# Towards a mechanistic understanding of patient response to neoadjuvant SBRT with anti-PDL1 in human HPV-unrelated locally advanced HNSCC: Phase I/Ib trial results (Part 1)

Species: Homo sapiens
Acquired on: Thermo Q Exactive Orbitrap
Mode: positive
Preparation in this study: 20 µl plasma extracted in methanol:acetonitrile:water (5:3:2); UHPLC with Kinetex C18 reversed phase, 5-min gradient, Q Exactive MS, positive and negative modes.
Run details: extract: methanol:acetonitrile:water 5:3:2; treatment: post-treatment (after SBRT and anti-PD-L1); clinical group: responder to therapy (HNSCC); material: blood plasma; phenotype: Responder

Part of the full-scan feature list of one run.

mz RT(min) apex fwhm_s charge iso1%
104.107 0.27 1.8e6 9 - -
124.041 0.55 8.9e5 1 - -
216.018 0.55 3.0e5 2 - -
169.046 0.56 1.2e6 3 1 15
74.033 0.56 6.4e5 2 - -
141.006 0.56 5.5e5 2 1 16
103.051 0.56 3.8e5 3 - -
195.061 0.56 3.3e5 2 - -
159.017 0.56 3.2e5 2 - -
182.033 0.56 3.1e5 2 - -
151.035 0.57 2.8e7 3 1 4
128.019 0.57 1.6e7 3 1 3
110.009 0.57 6.0e6 3 1 3
129.020 0.57 2.2e6 3 1 9
118.035 0.57 1.8e6 3 1 14
146.030 0.57 1.7e6 3 1 15
241.999 0.57 1.5e6 3 1 21
192.062 0.57 1.2e6 3 1 12
265.015 0.57 1.2e6 2 1 21
91.543 0.57 7.2e5 3 - -
95.546 0.57 5.1e5 3 - -
105.004 0.57 3.7e5 3 1 14
84.012 0.57 3.5e5 3 - -
84.038 0.57 3.2e5 3 - -
94.046 0.58 3.6e7 3 1 1
82.538 0.58 2.4e7 3 1 1
123.041 0.58 1.8e7 3 1 5
100.025 0.58 7.9e6 3 1 2
73.533 0.58 7.6e6 3 - -
95.044 0.58 5.4e6 3 - -
94.546 0.58 4.1e6 3 - -
147.113 0.58 4.1e6 3 1 7
83.537 0.58 3.7e6 3 - -
152.036 0.58 3.3e6 3 1 10
83.038 0.58 3.0e6 3 - -
141.051 0.58 2.9e6 3 1 12
94.547 0.58 2.7e6 4 - -
130.086 0.58 2.5e6 3 1 7
82.015 0.58 2.5e6 3 - -
164.067 0.58 2.4e6 3 1 11
71.030 0.58 2.4e6 3 - -
124.041 0.58 2.2e6 3 1 5
83.039 0.58 1.5e6 3 - -
257.977 0.58 1.5e6 2 1 12
116.071 0.58 1.4e6 2 - -
133.097 0.58 1.1e6 2 - -
74.531 0.58 9.9e5 3 - -
101.026 0.58 9.6e5 3 - -
216.951 0.58 7.5e5 2 - -
74.034 0.58 5.4e5 3 - -
234.961 0.58 4.7e5 2 - -
72.029 0.58 4.0e5 3 - -
223.989 0.58 4.0e5 2 - -
86.993 0.58 3.3e5 3 - -
198.940 0.58 3.3e5 2 - -
71.530 0.58 3.1e5 3 - -
239.966 0.58 2.6e6 2 1 11
156.077 0.58 2.2e6 5 1 9
272.944 0.58 1.8e6 2 1 15
280.993 0.58 1.3e6 2 1 18
204.957 0.58 1.2e6 2 1 11
334.915 0.58 1.1e6 2 1 16
402.902 0.58 9.9e5 2 - -
74.033 0.58 9.0e5 3 - -
129.979 0.58 7.1e5 2 - -
266.927 0.58 6.7e5 2 - -
408.919 0.58 6.6e5 2 - -
340.932 0.58 5.8e5 2 - -
470.889 0.58 5.4e5 2 - -
307.954 0.58 5.1e5 2 - -
369.924 0.58 4.2e5 1 - -
538.877 0.58 4.1e5 2 - -
241.104 0.58 3.7e5 7 - -
284.938 0.58 3.6e5 2 - -
532.860 0.58 3.6e5 1 - -
464.873 0.58 3.4e5 1 - -
396.885 0.58 3.4e5 1 - -
427.068 0.58 3.1e5 4 - -
606.864 0.58 3.1e5 1 - -
114.559 0.58 3.0e5 3 - -
102.034 0.59 9.2e7 2 1 0
90.526 0.59 7.4e7 2 1 0
81.521 0.59 3.6e7 1 - -
125.986 0.59 2.9e7 2 1 3
167.013 0.59 2.9e7 2 1 6
79.019 0.59 2.5e7 2 - -
143.997 0.59 1.9e7 2 1 3
70.013 0.59 1.7e7 2 - -
99.532 0.59 1.2e7 2 - -
102.536 0.59 8.2e6 2 - -
97.992 0.59 6.7e6 2 - -
88.024 0.59 5.8e6 2 - -
91.028 0.59 5.0e6 2 - -
139.018 0.59 4.8e6 2 1 5
102.971 0.59 4.4e6 2 - -
255.944 0.59 4.4e6 2 - -
84.960 0.59 3.5e6 2 - -
120.981 0.59 2.5e6 2 - -
232.928 0.59 2.4e6 1 - -
116.002 0.59 2.4e6 2 - -
82.023 0.59 2.4e6 2 - -
152.947 0.59 2.2e6 2 - -
350.892 0.59 2.2e6 1 - -
282.905 0.59 2.1e6 1 - -
418.879 0.59 1.9e6 2 - -
208.039 0.59 1.6e6 2 1 7
214.917 0.59 1.4e6 2 - -
296.970 0.59 1.4e6 2 - -
486.867 0.59 1.4e6 1 - -
102.533 0.59 1.3e6 2 - -
162.007 0.59 1.2e6 2 - -
273.954 0.59 1.1e6 1 - -
79.520 0.59 1.0e6 2 - -
554.854 0.59 9.6e5 2 - -
104.524 0.59 9.4e5 2 - -
250.939 0.59 9.3e5 1 - -
70.515 0.59 8.8e5 1 - -
83.518 0.59 8.3e5 1 - -
185.023 0.59 8.1e5 4 - -
81.015 0.59 8.0e5 1 - -
323.931 0.59 7.5e5 2 - -
91.025 0.59 7.1e5 2 - -
103.032 0.59 7.1e5 2 - -
171.006 0.59 6.5e5 2 - -
622.841 0.59 6.5e5 2 - -
93.016 0.59 6.5e5 2 - -
480.850 0.59 6.4e5 1 - -
548.837 0.59 6.3e5 1 - -
385.902 0.59 6.1e5 1 - -
434.853 0.59 5.8e5 2 - -
412.862 0.59 5.7e5 1 - -
502.841 0.59 5.4e5 1 - -
366.866 0.59 5.3e5 1 - -
91.525 0.59 5.2e5 2 - -
616.824 0.59 4.6e5 1 - -
147.990 0.59 4.5e5 2 - -
72.010 0.59 4.2e5 2 - -
575.105 0.59 4.1e5 4 1 48
826.802 0.59 4.1e5 1 - -
82.020 0.59 3.6e5 2 - -
88.526 0.59 3.4e5 2 - -
101.528 0.59 3.0e5 2 - -
476.906 0.59 3.0e5 2 - -
111.040 0.59 1.3e7 2 - -
288.922 0.59 8.6e6 2 1 5
220.934 0.59 7.1e6 2 1 3
122.547 0.59 5.9e6 2 - -
304.896 0.59 4.3e6 2 1 5
356.909 0.59 2.4e6 2 1 5
424.896 0.59 2.4e6 2 1 7
193.974 0.59 2.2e6 2 - -
440.870 0.59 1.6e6 2 - -
372.883 0.59 1.4e6 2 - -
170.958 0.59 1.3e6 2 - -
508.858 0.59 1.1e6 2 - -
111.541 0.59 1.0e6 2 - -
628.858 0.59 9.1e5 2 - -
320.870 0.59 8.9e5 2 - -
236.908 0.59 6.6e5 2 - -
690.828 0.59 6.1e5 2 - -
758.815 0.59 5.0e5 2 - -
109.042 0.59 3.4e5 2 - -
706.802 0.59 3.3e5 1 - -
388.857 0.59 3.0e5 2 - -
492.884 0.60 1.7e6 2 1 8
560.871 0.60 1.2e6 2 1 12
576.845 0.60 1.0e6 2 - -
644.832 0.60 8.6e5 2 - -
712.819 0.60 8.5e5 2 - -
696.845 0.60 8.2e5 2 - -
764.832 0.60 6.2e5 2 - -
780.807 0.60 5.5e5 2 - -
456.844 0.60 5.3e5 2 - -
848.794 0.60 4.4e5 2 - -
832.819 0.60 4.3e5 2 - -
524.832 0.60 4.2e5 2 - -
728.794 0.60 4.0e5 2 - -
864.767 0.60 3.7e5 1 - -
592.819 0.60 3.6e5 2 - -
161.128 0.60 3.6e5 5 - -
796.780 0.60 3.5e5 1 - -
660.806 0.60 3.0e5 2 - -
132.003 0.60 5.7e5 3 - -
270.977 0.60 5.3e5 4 - -
177.061 0.60 5.2e5 3 - -
169.095 0.60 4.6e5 5 - -
105.043 0.60 3.2e5 3 - -
498.901 0.61 3.7e6 2 1 8
566.888 0.61 2.7e6 2 1 8
718.836 0.61 2.1e6 2 1 15
634.875 0.61 1.7e6 2 1 11
786.824 0.61 1.5e6 2 1 14
702.862 0.61 1.4e6 2 1 12
770.850 0.61 9.9e5 2 1 12
838.837 0.61 7.7e5 2 - -
922.798 0.61 7.7e5 2 - -
191.077 0.61 6.6e5 4 - -
200.040 0.61 4.1e5 3 - -
906.824 0.61 4.0e5 2 - -
828.805 0.61 3.6e5 2 1 37
794.810 0.61 3.5e5 1 1 36
752.830 0.61 3.3e5 1 - -
836.791 0.61 3.0e5 1 - -
226.951 0.62 4.3e7 2 1 3
242.925 0.62 3.8e7 2 1 3
90.977 0.62 3.1e7 3 1 1
158.964 0.62 1.5e7 3 1 2
258.899 0.62 1.4e7 2 1 3
106.951 0.62 8.8e6 2 - -
378.900 0.62 7.8e6 2 1 6
174.938 0.62 7.4e6 2 1 3
446.887 0.62 7.4e6 2 1 6
430.913 0.62 6.2e6 2 1 7
362.926 0.62 6.1e6 2 1 7
310.912 0.62 4.5e6 2 1 5
394.874 0.62 4.3e6 2 1 7
514.875 0.62 4.3e6 2 1 10
462.861 0.62 4.2e6 2 1 6
582.862 0.62 3.3e6 2 1 10
294.939 0.62 3.1e6 2 - -
530.849 0.62 2.7e6 2 1 8
650.849 0.62 2.5e6 2 1 12
598.836 0.62 2.2e6 2 1 12
666.823 0.62 1.9e6 2 1 13
734.810 0.62 1.6e6 2 1 19
802.798 0.62 1.3e6 2 1 20
410.848 0.62 1.2e6 2 - -
854.811 0.62 1.1e6 2 1 17
546.822 0.62 1.1e6 2 - -
750.784 0.62 1.1e6 2 - -
870.785 0.62 1.1e6 2 1 19
189.160 0.62 9.9e5 2 - -
614.810 0.62 9.0e5 2 - -
818.772 0.62 7.9e5 2 1 18
886.759 0.62 6.2e5 2 - -
938.772 0.62 6.1e5 2 1 25
726.823 0.62 4.9e5 1 1 31
954.746 0.62 4.4e5 2 - -
286.951 0.62 4.3e5 3 - -
178.059 0.62 4.3e5 3 - -
760.818 0.62 4.1e5 2 1 34
768.803 0.62 3.8e5 2 - -
692.831 0.62 3.7e5 2 1 25
700.816 0.62 3.2e5 1 - -
122.925 0.62 1.4e7 2 - -
274.873 0.62 3.1e6 2 - -
190.912 0.62 3.0e6 2 - -
326.886 0.62 2.7e6 2 - -
124.923 0.62 2.2e6 2 - -
175.119 0.62 1.7e6 4 - -
478.835 0.62 1.7e6 2 - -
682.797 0.62 1.0e6 2 - -
108.949 0.62 7.6e5 2 - -
342.860 0.62 7.1e5 2 - -
276.871 0.62 6.8e5 2 - -
206.886 0.62 4.4e5 2 - -
328.884 0.62 4.0e5 2 - -
192.910 0.62 4.0e5 2 - -
480.833 0.62 3.7e5 2 - -
766.758 0.62 3.7e5 1 - -
776.792 0.62 3.7e5 2 1 30
708.805 0.62 3.7e5 2 - -
271.951 0.62 3.4e5 1 - -
844.779 0.62 3.3e5 2 - -
698.772 0.62 3.2e5 2 - -
494.809 0.62 3.1e5 2 - -
185.042 0.62 3.0e5 3 - -
248.870 0.63 1.2e6 2 - -
436.858 0.63 8.5e5 1 - -
327.015 0.63 8.3e5 1 - -
368.871 0.63 7.0e5 1 - -
342.989 0.63 6.3e5 1 - -
504.846 0.63 6.2e5 2 - -
352.897 0.63 6.1e5 2 - -
420.884 0.63 5.8e5 1 - -
250.868 0.63 5.6e5 2 - -
285.967 0.63 4.7e5 1 - -
572.833 0.63 4.5e5 1 - -
640.819 0.63 4.1e5 1 - -
255.978 0.63 3.5e5 2 - -
370.868 0.63 3.2e5 1 - -
104.107 0.63 3.8e7 1 1 6
219.026 0.63 1.4e7 2 1 6
184.094 0.63 8.1e6 1 1 8
225.034 0.63 6.8e6 2 1 6
216.923 0.63 3.4e6 1 - -
232.896 0.63 3.1e6 2 - -
200.068 0.63 3.0e6 1 - -
207.014 0.63 2.8e6 2 - -
112.896 0.63 2.3e6 2 - -
134.019 0.63 2.2e6 1 - -
241.008 0.63 2.1e6 1 - -
164.029 0.63 1.7e6 2 - -
271.040 0.63 1.4e6 2 - -
234.894 0.63 1.2e6 2 - -
104.993 0.63 1.1e6 2 - -
165.013 0.63 1.1e6 2 - -
269.993 0.63 7.5e5 1 - -
287.014 0.63 7.5e5 1 - -
125.021 0.63 7.5e5 1 - -
180.003 0.63 7.4e5 1 - -
114.893 0.63 6.5e5 2 - -
120.003 0.63 5.9e5 2 - -
120.966 0.63 5.7e5 1 - -
233.001 0.63 5.5e5 1 - -
150.977 0.63 5.4e5 3 - -
222.988 0.63 3.7e5 2 - -
284.910 0.63 3.2e5 1 - -
180.987 0.63 3.0e5 1 - -
114.066 0.64 1.1e8 1 1 4
162.112 0.64 8.2e7 1 1 8
203.052 0.64 6.1e7 2 1 7
129.066 0.64 1.9e7 2 1 5
90.056 0.64 1.7e7 1 1 4
130.050 0.64 1.3e7 4 - -
147.076 0.64 1.3e7 4 1 6
136.048 0.64 9.5e6 1 - -
191.040 0.64 7.7e6 2 1 7
169.058 0.64 7.3e6 3 1 5
383.116 0.64 4.9e6 2 1 11
120.066 0.64 4.5e6 1 1 5
76.077 0.64 3.7e6 1 - -
148.060 0.64 2.6e6 3 1 6
96.922 0.64 2.5e6 4 - -
152.022 0.64 2.0e6 2 - -
176.103 0.64 1.9e6 2 - -
244.079 0.64 1.6e6 2 - -
151.048 0.64 1.4e6 2 - -
198.085 0.64 1.4e6 2 - -
76.040 0.64 1.3e6 81 - -
115.064 0.64 1.3e6 1 - -
83.022 0.64 1.1e6 1 - -
102.055 0.64 1.0e6 4 - -
106.050 0.64 8.0e5 3 - -
152.032 0.64 7.7e5 3 - -
98.919 0.64 7.6e5 4 - -
220.067 0.64 7.3e5 1 - -
192.024 0.64 6.7e5 2 - -
155.043 0.64 6.6e5 3 - -
177.025 0.64 6.5e5 2 - -
206.894 0.64 6.2e5 1 - -
148.004 0.64 6.1e5 3 - -
185.032 0.64 5.9e5 3 - -
248.999 0.64 5.9e5 1 - -
133.061 0.64 5.7e5 4 - -
169.986 0.64 5.6e5 3 - -
222.868 0.64 5.6e5 1 - -
151.039 0.64 5.5e5 2 - -
145.049 0.64 4.5e5 1 - -
98.058 0.64 4.5e5 1 - -
148.935 0.64 3.7e5 2 - -
214.006 0.64 3.6e5 1 - -
265.023 0.64 3.2e5 3 - -
140.068 0.64 2.3e7 2 1 6
132.077 0.64 1.8e7 2 1 4
74.061 0.64 8.3e6 4 1 4
156.042 0.64 5.9e6 2 - -
261.011 0.64 1.3e6 3 - -
122.027 0.64 9.3e5 2 - -
318.970 0.64 7.1e5 3 - -
365.105 0.64 6.1e5 2 - -
158.040 0.64 4.6e5 2 - -
116.071 0.65 1.5e8 2 1 6
70.066 0.65 7.7e6 2 1 5
146.118 0.65 3.2e6 2 1 7
83.022 0.65 2.6e6 1 - -
138.053 0.65 2.5e6 1 - -
160.034 0.65 2.2e6 1 - -
257.147 0.65 1.9e6 1 - -
74.097 0.65 1.1e6 6 - -
176.008 0.65 5.7e5 1 - -
121.072 0.65 5.3e5 1 - -
179.048 0.65 4.3e5 1 - -
118.086 0.65 2.1e8 2 1 5
204.123 0.65 6.2e7 1 1 11
72.082 0.65 5.4e7 1 1 5
182.081 0.65 2.6e7 1 1 9
144.102 0.65 2.5e7 2 1 7
169.036 0.65 1.5e7 1 - -
130.086 0.65 1.1e7 1 1 7
150.058 0.65 1.0e7 1 1 5
160.133 0.65 9.3e6 1 1 8
165.055 0.65 7.2e6 1 1 9
229.155 0.65 6.7e6 1 1 9
136.076 0.65 6.1e6 1 1 9
212.999 0.65 4.3e6 1 1 13
139.050 0.65 4.3e6 1 - -
133.032 0.65 3.7e6 1 - -
218.139 0.65 3.2e6 1 - -
102.128 0.65 2.7e6 2 - -
270.958 0.65 2.4e6 1 - -
187.058 0.65 2.3e6 1 - -
192.159 0.65 1.9e6 1 - -
226.045 0.65 1.9e6 1 - -
123.044 0.65 1.9e6 1 - -
148.097 0.65 1.8e6 1 - -
286.932 0.65 1.5e6 1 - -
248.976 0.65 1.5e6 2 - -
186.112 0.65 1.4e6 1 - -
119.016 0.65 1.3e6 1 - -
